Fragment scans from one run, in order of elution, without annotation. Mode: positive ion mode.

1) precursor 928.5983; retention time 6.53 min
```
184.0728  11
734.5669  100
928.5932  21
```

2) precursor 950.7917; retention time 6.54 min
```
599.4987  5
697.4749  8
756.5469  100
879.7411  22
933.7566  4
```

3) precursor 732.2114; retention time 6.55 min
```
184.0733  100
```

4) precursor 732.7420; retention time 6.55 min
```
184.0735  100
185.0762  19
714.5953  5
```

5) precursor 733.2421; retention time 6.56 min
```
124.9994  4
184.0726  100
185.0764  17
```

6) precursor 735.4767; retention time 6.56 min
```
125.0002  8
184.0732  100
185.0759  32
733.2103  9
```

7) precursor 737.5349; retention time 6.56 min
```
184.0730  100
185.0758  40
186.0772  32
```

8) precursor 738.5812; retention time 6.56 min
```
184.0723  15
185.0749  7
186.0772  8
187.0794  2
738.5791  100
```

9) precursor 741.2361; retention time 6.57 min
```
184.0718  44
186.0745  11
551.5129  77
552.4928  58
599.5017  100
600.5181  40
681.4813  43
731.5843  88
734.5916  89
```

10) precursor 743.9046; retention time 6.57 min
```
184.0734  49
185.0769  5
602.5217  35
734.5680  100
735.5718  100
```

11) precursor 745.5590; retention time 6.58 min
```
184.0727  29
551.5015  4
573.4830  8
604.5334  4
697.4784  18
734.5668  100
735.5717  10
736.5732  6
737.5725  6
```

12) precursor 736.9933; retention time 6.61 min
```
184.0732  100
185.0760  32
186.0772  13
```

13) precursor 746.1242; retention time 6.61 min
```
184.0724  100
547.5173  14
565.5430  18
604.5141  11
604.5362  9
698.4878  18
727.6028  26
734.5604  94
735.5691  57
744.1696  11
```

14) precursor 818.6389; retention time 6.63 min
```
184.0732  14
760.5813  100
818.6331  14
```

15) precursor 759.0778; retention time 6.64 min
```
184.0727  100
185.0760  14
734.5638  7
756.5381  4
```

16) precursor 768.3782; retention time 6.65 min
```
184.0730  50
579.5315  5
626.5192  22
627.5275  100
760.5835  98
761.5874  22
```

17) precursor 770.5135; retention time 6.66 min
```
184.0732  24
760.5840  58
761.5862  100
762.5884  58
763.5919  4
```

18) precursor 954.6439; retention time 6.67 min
```
184.0726  10
760.5815  100
```

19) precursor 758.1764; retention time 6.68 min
```
184.0743  100
```

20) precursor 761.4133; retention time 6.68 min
```
125.0009  5
184.0747  100
185.0774  12
```

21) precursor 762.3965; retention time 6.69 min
```
125.0012  5
184.0746  100
185.0775  22
186.0784  4
```

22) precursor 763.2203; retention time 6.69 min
```
125.0012  4
184.0747  100
185.0775  29
186.0788  12
```

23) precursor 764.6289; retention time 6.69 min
```
184.0738  64
185.0770  27
186.0780  31
187.0826  8
579.5332  100
623.5024  19
762.1509  4
```

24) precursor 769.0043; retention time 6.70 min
```
184.0739  93
528.3449  4
627.5330  100
760.5848  89
```

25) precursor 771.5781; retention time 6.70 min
```
184.0752  26
577.5107  5
599.5095  8
630.5302  6
630.5497  9
723.4920  8
760.5830  100
771.5884  69
```

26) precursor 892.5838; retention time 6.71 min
```
184.0746  10
834.5974  100
```

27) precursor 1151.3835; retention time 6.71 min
```
184.0740  12
524.3780  10
651.5426  4
760.5847  100
782.5610  37
834.5633  5
834.5905  51
834.6218  20
```

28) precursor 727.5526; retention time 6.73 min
```
361.2736  27
362.2767  63
363.2793  80
364.2796  49
365.2618  39
366.2655  34
367.2672  13
584.5119  9
585.5186  20
586.5220  100
```

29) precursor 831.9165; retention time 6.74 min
```
184.0735  100
504.3414  11
581.3461  5
771.5945  6
786.6077  58
810.5676  17
810.6020  96
810.6372  16
811.5989  89
811.6373  6
```

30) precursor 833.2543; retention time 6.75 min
```
184.0735  45
625.5168  11
673.5151  15
674.5176  13
749.5023  17
787.6059  14
797.5112  13
798.5038  22
808.5802  100
809.5851  81
```

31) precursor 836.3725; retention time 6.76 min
```
124.9993  4
184.0729  100
185.0757  18
```

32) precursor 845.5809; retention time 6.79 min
```
184.0735  14
786.5988  12
787.6021  100
```

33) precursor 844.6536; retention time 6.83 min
```
184.0729  12
786.5964  100
844.6472  18
```

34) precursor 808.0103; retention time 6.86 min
```
184.0720  23
341.3021  11
354.2753  6
385.2705  7
651.5247  73
652.5326  50
653.1975  10
748.5916  11
749.5853  100
787.6030  8
```

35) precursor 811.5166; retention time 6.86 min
```
184.0730  100
185.0756  15
808.9985  4
```

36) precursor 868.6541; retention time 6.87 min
```
184.0731  11
810.5974  100
868.6488  14
```

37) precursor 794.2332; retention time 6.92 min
```
651.5333  8
652.5356  100
653.5407  11
```

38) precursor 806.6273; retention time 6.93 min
```
184.0735  25
651.5341  100
652.5344  6
748.5823  45
```

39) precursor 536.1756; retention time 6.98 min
```
147.0669  8
149.0454  6
221.0824  8
281.0509  100
299.0631  23
326.9644  13
341.0173  13
415.0367  36
503.1111  40
519.1409  28
```

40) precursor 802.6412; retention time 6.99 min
```
184.0730  14
744.5886  100
802.6370  20
```

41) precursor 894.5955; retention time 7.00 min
```
184.0736  11
753.5812  59
812.5121  14
836.6115  100
894.5963  84
```

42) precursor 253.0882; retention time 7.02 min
```
59.0631  33
116.9673  81
134.9778  7
195.0361  100
253.0891  10
```

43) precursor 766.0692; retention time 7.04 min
```
184.0738  38
378.2729  22
387.2950  18
388.2885  21
404.2775  22
571.5109  23
580.5383  100
624.5172  27
707.4813  25
746.6049  26
```

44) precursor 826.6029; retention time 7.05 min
```
341.3033  4
627.5322  57
766.5590  4
768.5539  47
826.6049  100
```

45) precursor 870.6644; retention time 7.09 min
```
184.0732  12
812.6127  100
870.6658  18
```

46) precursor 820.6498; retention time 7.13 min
```
184.0736  13
762.5978  100
820.6490  15
```

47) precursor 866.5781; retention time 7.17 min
```
184.0746  7
601.5108  5
681.5768  8
725.5076  14
784.5819  90
866.5852  100
```

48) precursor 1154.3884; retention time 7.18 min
```
184.0673  10
601.5490  16
601.5706  11
602.5669  63
734.5752  5
762.5967  100
784.5763  19
1154.3929  14
```

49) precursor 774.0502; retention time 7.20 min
```
184.0744  22
264.2679  13
265.2715  14
574.5674  8
575.5563  45
593.5660  36
632.5621  68
755.6240  100
762.5984  17
762.6339  7
```

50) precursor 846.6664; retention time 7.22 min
```
184.0732  12
788.6129  100
846.6666  12
```

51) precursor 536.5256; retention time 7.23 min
```
264.2672  32
265.2703  48
266.2740  26
281.0540  9
283.2812  6
284.2853  4
506.5190  4
518.5065  6
518.5272  7
536.5298  100
```

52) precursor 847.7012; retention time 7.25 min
```
184.0736  11
788.6151  9
789.6171  100
```

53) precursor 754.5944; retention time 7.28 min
```
361.2740  60
362.2777  100
363.2805  64
392.2919  43
393.2960  61
394.2980  34
485.2846  9
612.5408  11
613.5455  68
736.5547  9
```

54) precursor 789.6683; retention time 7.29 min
```
125.0002  5
184.0737  100
185.0766  35
787.0801  13
```

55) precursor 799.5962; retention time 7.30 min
```
184.0729  24
253.0885  5
627.5322  16
751.5256  15
788.6106  100
789.6219  9
790.6269  6
799.6046  23
```

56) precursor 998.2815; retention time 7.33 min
```
281.0544  7
341.0168  7
355.0713  20
371.1012  27
415.0391  3
429.0880  15
445.1209  14
503.1055  11
963.2453  15
998.2833  100
```

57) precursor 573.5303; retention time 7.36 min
```
59.0634  8
434.4080  2
444.4010  2
482.4276  1
500.4487  26
550.6076  1
550.6286  9
550.6523  2
573.5342  100
```

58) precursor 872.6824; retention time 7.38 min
```
184.0737  10
814.6298  100
872.6795  19
```

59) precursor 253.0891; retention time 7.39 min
```
59.0631  39
116.9685  75
134.9790  6
152.9911  4
195.0361  100
253.0900  8
```

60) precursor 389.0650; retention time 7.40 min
```
116.9692  34
134.9790  5
195.0353  100
371.0500  20
389.0618  10
```

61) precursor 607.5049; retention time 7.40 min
```
217.0164  34
271.1933  28
279.1059  29
280.1196  91
298.1286  30
337.1876  100
371.0410  33
413.2622  47
549.3447  20
607.4991  57
```

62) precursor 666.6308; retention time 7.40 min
```
311.2946  34
551.5035  9
666.6317  100
```

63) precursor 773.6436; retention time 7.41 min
```
184.0728  33
631.5621  5
632.5670  51
755.6284  3
773.6482  100
```

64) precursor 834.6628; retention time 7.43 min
```
184.0725  57
355.0727  14
371.0997  10
429.0844  4
776.6131  100
791.4988  5
```

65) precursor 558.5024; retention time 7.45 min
```
285.2415  41
313.2716  25
523.4691  100
541.4077  53
```

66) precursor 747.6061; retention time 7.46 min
```
605.5487  10
606.5526  100
```

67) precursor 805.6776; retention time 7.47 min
```
184.0732  24
392.2928  4
393.2959  3
413.3058  7
414.3068  7
606.5573  1
664.5667  3
664.5883  1
747.6111  2
805.6754  100
```

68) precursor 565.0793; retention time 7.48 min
```
195.0372  26
268.9484  4
310.9980  7
329.0112  15
353.0460  6
371.0556  100
519.4648  5
547.4620  5
```

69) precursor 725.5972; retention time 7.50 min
```
59.0631  9
348.2684  2
349.2568  2
364.2545  4
366.2674  5
584.5182  6
665.5083  21
665.5287  25
725.5989  100
```

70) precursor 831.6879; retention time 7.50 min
```
184.0728  16
771.5989  2
772.6007  1
773.6263  21
831.6890  100
```

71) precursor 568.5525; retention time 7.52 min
```
253.2824  6
264.2685  22
265.2709  33
266.2782  21
532.5182  8
532.5517  5
549.5456  5
550.5444  100
551.5529  6
568.5547  7
```

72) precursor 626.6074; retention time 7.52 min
```
59.0623  20
60.0614  5
195.0333  3
238.0825  2
371.1050  4
550.5309  2
550.5522  10
568.5679  5
626.6139  100
```

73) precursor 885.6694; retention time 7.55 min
```
59.0627  7
631.5853  5
691.5224  10
691.6101  6
700.5444  9
798.5023  7
825.4919  6
825.5222  9
827.6564  4
885.6613  100
```

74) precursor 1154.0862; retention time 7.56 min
```
587.5328  7
588.5253  100
1136.8201  10
1154.0845  74
```

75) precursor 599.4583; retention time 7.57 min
```
59.0648  12
217.0192  3
539.2179  5
599.4608  100
```

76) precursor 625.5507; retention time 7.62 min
```
59.0648  70
134.9810  7
195.0320  4
195.0402  13
237.0836  100
262.2495  25
431.1012  31
431.1188  24
```

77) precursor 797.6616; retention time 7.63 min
```
603.5784  100
635.5353  5
656.5502  5
737.4501  7
```

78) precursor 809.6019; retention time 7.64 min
```
217.0172  5
604.5952  4
615.4968  10
615.5729  34
626.5831  53
750.5726  100
```

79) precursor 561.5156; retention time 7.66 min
```
59.0632  100
173.0827  5
457.0247  8
```

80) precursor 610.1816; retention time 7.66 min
```
221.0839  10
266.9991  8
281.0496  10
285.0054  4
326.9716  4
355.0675  58
400.9830  7
415.0321  6
489.0511  4
610.1811  100
```

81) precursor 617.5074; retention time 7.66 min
```
203.1822  1
259.2369  3
269.9956  2
287.2279  2
305.2683  2
313.2756  10
423.1763  4
544.5143  12
599.5179  7
617.5093  100
```

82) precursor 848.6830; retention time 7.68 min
```
184.0728  11
790.6285  100
848.6791  18
```

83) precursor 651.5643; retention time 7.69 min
```
59.0643  66
457.3021  28
575.5480  8
651.5588  100
```

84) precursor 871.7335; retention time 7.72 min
```
184.0732  14
677.5979  9
811.6572  6
813.6834  100
871.7395  18
```

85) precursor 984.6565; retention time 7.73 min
```
184.0708  9
789.6804  6
790.6249  100
790.6762  6
826.5665  5
924.4756  10
924.5336  6
984.6495  23
```

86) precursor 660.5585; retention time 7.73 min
```
171.1206  7
203.1779  10
259.2414  8
269.2289  12
287.2309  14
287.2519  8
339.2902  100
361.2712  31
625.5142  33
643.5292  34
```

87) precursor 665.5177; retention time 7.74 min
```
161.0969  16
441.2017  12
496.2631  30
497.2751  30
530.4729  47
553.3351  100
592.4944  11
608.3894  20
609.3958  54
663.3532  12
```

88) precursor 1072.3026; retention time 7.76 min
```
281.0498  3
299.0663  1
341.0159  3
355.0691  15
371.1001  14
429.0870  9
445.1189  10
503.1017  5
1037.2628  10
1072.3004  100
```

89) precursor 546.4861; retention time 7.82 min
```
107.0509  8
149.0637  24
167.0691  27
219.1711  7
251.2829  7
276.1640  8
417.3379  100
473.4053  69
529.4603  18
546.4884  97
```

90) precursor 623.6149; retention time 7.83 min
```
59.0625  11
59.0766  2
195.0314  6
268.9470  4
353.0542  2
371.0530  18
518.4697  1
565.5507  3
565.5753  2
623.6183  100
```

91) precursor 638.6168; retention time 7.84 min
```
59.0626  12
313.2659  8
315.2788  8
364.2864  26
365.3029  10
603.5228  80
603.5805  13
620.6015  15
621.5380  43
638.6144  100
```

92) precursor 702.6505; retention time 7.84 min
```
59.0636  62
177.1116  9
203.1036  12
339.2816  12
364.2474  6
371.0970  21
419.2487  55
508.2946  7
685.4822  39
702.6490  100
```

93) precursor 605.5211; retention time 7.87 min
```
59.0634  11
217.0174  100
411.0480  78
541.4705  5
569.4569  12
605.5167  80
```

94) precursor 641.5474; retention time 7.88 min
```
59.0623  5
116.9670  6
195.0345  83
253.0869  30
329.0018  6
371.0558  100
389.0626  48
447.1077  6
565.0775  54
583.0840  7
```

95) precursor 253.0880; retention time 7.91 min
```
59.0633  43
116.9686  75
134.9796  5
195.0356  100
253.0884  12
```

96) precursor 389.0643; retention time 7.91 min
```
116.9684  33
134.9781  5
195.0356  100
371.0537  18
389.0663  6
```

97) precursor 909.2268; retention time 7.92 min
```
341.0194  30
355.0686  77
356.0690  24
371.0994  100
372.1009  73
429.0956  53
430.0899  21
445.1177  47
446.1173  51
906.3002  14
```

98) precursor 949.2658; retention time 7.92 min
```
59.0628  5
855.6874  14
856.5880  4
856.6836  12
856.7101  1
857.6685  1
857.7064  11
949.2627  100
```

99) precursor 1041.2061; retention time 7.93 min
```
835.6491  6
857.6351  100
858.6303  5
981.6265  90
982.6316  13
1041.2096  15
```

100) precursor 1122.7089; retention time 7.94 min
```
857.6317  5
981.6270  12
1040.7025  75
1122.7025  100
```

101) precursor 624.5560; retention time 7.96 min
```
299.2611  8
325.2733  30
327.2883  15
339.2849  40
365.3093  10
371.0577  9
372.0559  26
589.5165  100
606.5753  8
624.5493  62
```

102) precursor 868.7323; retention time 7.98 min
```
184.0744  14
674.5981  5
676.3073  4
683.5972  17
792.6814  8
808.5044  11
808.5206  3
810.6038  34
810.6927  7
868.7307  100
```

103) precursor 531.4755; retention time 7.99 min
```
143.1183  13
195.0367  34
237.0809  100
283.2708  4
295.1439  27
337.0827  15
```

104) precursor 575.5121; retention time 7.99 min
```
59.0630  18
575.5104  100
```

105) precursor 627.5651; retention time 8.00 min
```
59.0642  25
129.0570  2
195.0364  6
237.0851  7
238.2208  2
293.2227  2
311.2271  2
311.2470  2
609.5237  10
627.5623  100
```

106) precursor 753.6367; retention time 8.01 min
```
59.0634  7
59.0759  2
361.2689  3
362.2688  2
591.4755  7
633.4641  4
633.4928  2
693.4897  19
693.5494  11
753.6266  100
```

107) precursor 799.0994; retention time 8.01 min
```
217.0169  56
411.0475  100
605.0788  32
739.5665  4
799.1078  20
```

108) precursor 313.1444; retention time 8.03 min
```
91.0550  100
149.0249  86
205.0894  14
208.7976  11
226.9900  7
313.1399  30
```

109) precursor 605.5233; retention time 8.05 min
```
59.0635  26
217.0170  100
217.1075  10
411.0483  89
517.4467  8
```

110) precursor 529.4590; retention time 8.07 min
```
161.0959  9
175.1066  5
195.0393  4
203.1075  10
217.1548  6
219.1763  20
235.1745  21
335.1166  30
487.4443  16
529.4600  100
```

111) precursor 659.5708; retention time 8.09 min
```
59.0640  10
282.0139  7
311.0455  7
336.2089  9
358.3081  9
586.5670  5
594.3693  20
624.4304  17
642.4453  10
659.5670  100
```

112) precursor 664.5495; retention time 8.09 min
```
161.0959  26
203.1055  28
341.3039  60
342.3077  100
343.3107  66
362.2759  23
473.3980  38
529.4590  84
629.5359  37
647.5499  100
```

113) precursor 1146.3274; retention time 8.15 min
```
281.0499  3
355.0698  12
371.1016  15
429.0890  11
445.1129  5
503.1123  3
667.5474  3
1111.2745  9
1111.3054  3
1146.3223  100
```

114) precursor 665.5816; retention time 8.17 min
```
270.2318  11
341.3065  20
342.3069  33
343.3100  45
344.3158  13
363.2748  8
530.4681  21
630.5392  32
648.5522  26
665.5799  100
```

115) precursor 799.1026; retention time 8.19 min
```
217.0173  56
393.0345  4
411.0463  100
605.0738  30
780.6727  12
799.1005  17
```

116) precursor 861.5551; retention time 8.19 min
```
217.0191  13
411.0401  5
601.2202  6
667.5284  100
```

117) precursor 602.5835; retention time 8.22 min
```
250.2547  5
262.2517  23
269.2481  2
280.2645  3
283.2567  2
528.4708  6
529.4814  18
567.5193  8
584.5699  3
602.5759  100
```

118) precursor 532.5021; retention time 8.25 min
```
107.0491  31
149.0603  63
150.0627  17
164.1190  12
167.0711  24
419.3530  43
420.3532  100
475.4171  13
476.4185  84
532.5013  19
```

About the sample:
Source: Mus musculus
Genotype: db/db diabetic
Method: positive ion mode
Health: diabetic
Material: Retina
Project: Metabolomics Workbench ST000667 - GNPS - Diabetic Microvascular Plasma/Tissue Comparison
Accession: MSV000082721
